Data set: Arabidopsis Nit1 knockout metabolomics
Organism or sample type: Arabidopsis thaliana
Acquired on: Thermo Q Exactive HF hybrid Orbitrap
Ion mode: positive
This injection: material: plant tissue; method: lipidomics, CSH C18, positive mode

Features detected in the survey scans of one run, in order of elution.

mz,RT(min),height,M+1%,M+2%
182.1276,4.05,4.0e5,-,-
214.0721,4.05,3.6e5,-,-
904.6005,4.06,3.8e6,50,17
236.1679,4.06,1.4e6,-,-
214.1005,4.06,9.3e5,-,-
599.4681,4.06,8.8e5,39,-
818.5315,4.06,6.9e5,48,-
540.2349,4.06,5.7e5,25,-
338.3421,4.06,4.9e5,-,-
563.4672,4.06,3.5e5,-,-
437.4107,4.06,3.1e5,-,-
820.5522,4.07,3.0e6,56,-
410.7785,4.07,1.2e6,57,-
806.5802,4.07,9.2e5,51,-
390.7627,4.07,6.2e5,35,-
219.0478,4.07,6.2e5,-,-
188.0550,4.07,5.1e5,-,-
187.0577,4.07,5.0e5,-,-
242.1210,4.07,4.6e5,-,-
160.0760,4.07,4.3e5,-,-
156.1133,4.07,8.1e5,-,-
159.0305,4.07,7.3e5,-,-
171.1493,4.07,4.0e5,-,-
232.1198,4.08,1.2e6,-,-
214.0778,4.08,1.2e6,-,-
214.1021,4.08,1.1e6,-,-
236.0742,4.08,9.4e5,-,-
200.0740,4.08,6.7e5,-,-
622.4449,4.08,6.1e5,40,-
881.5165,4.08,5.4e5,-,-
259.1478,4.08,4.7e5,-,-
214.0803,4.09,9.4e5,-,-
786.5320,4.09,5.2e5,-,-
722.5347,4.10,1.2e6,39,13
832.5710,4.10,6.2e5,48,-
726.5074,4.10,4.7e5,55,-
597.4888,4.10,3.9e5,31,-
744.5075,4.10,3.6e5,-,-
129.1023,4.10,3.5e5,-,-
144.1749,4.10,3.2e5,-,-
959.5715,4.10,2.8e6,52,17
768.5638,4.10,1.7e6,50,15
748.5490,4.10,1.4e6,40,10
780.4806,4.10,1.1e6,44,13
366.2643,4.10,9.2e5,-,-
561.4521,4.10,9.1e5,42,-
300.1449,4.10,9.0e5,-,-
206.0896,4.10,6.5e5,-,-
858.5872,4.10,6.2e5,66,-
350.2546,4.10,5.7e5,22,25
478.3897,4.10,5.6e5,39,-
800.5805,4.10,4.9e5,46,-
698.4750,4.10,4.4e5,67,-
761.4626,4.10,4.3e5,-,-
798.5653,4.10,4.0e5,54,-
774.5065,4.10,3.4e5,-,-
209.0811,4.10,3.4e5,-,-
191.0706,4.10,3.1e5,-,-
403.7707,4.11,2.4e6,47,-
301.1412,4.11,2.2e6,20,-
806.5338,4.11,2.1e6,48,-
436.3426,4.11,1.4e6,31,-
413.2668,4.11,6.5e5,34,-
159.0112,4.11,5.2e5,-,-
860.5428,4.11,4.5e5,-,-
258.0978,4.11,4.4e5,-,-
247.1669,4.11,4.4e5,-,-
146.0636,4.11,3.3e5,-,-
776.5208,4.12,3.0e6,41,-
795.5036,4.12,1.3e6,49,22
750.5056,4.13,1.3e6,50,-
408.7734,4.13,5.4e5,61,-
789.4680,4.13,4.7e5,-,-
802.5955,4.13,4.2e5,-,-
816.5411,4.13,3.9e5,-,-
818.5800,4.13,3.6e5,-,-
724.4916,4.14,1.4e6,55,-
182.1275,4.14,6.8e5,-,-
783.4556,4.14,5.1e5,-,-
182.1326,4.14,4.0e5,-,-
832.6075,4.15,2.0e6,42,-
776.2322,4.15,1.6e6,67,41
789.5437,4.15,1.6e6,-,-
968.6322,4.15,9.8e5,-,-
893.5896,4.15,7.6e5,-,-
418.3895,4.15,7.4e5,-,-
758.5520,4.15,6.8e5,-,-
846.6212,4.15,5.6e5,-,-
191.1302,4.15,4.1e5,-,-
919.5587,4.15,3.8e5,-,-
143.3729,4.15,1.6e6,-,-
904.5989,4.15,1.6e6,64,-
727.4925,4.15,7.9e5,-,-
467.2774,4.15,7.7e5,-,-
214.1055,4.15,5.3e5,-,-
160.0230,4.16,5.9e5,-,-
233.1124,4.16,5.8e5,-,-
190.6286,4.17,3.3e6,-,-
143.3693,4.17,2.5e6,-,-
188.6313,4.17,2.2e6,-,-
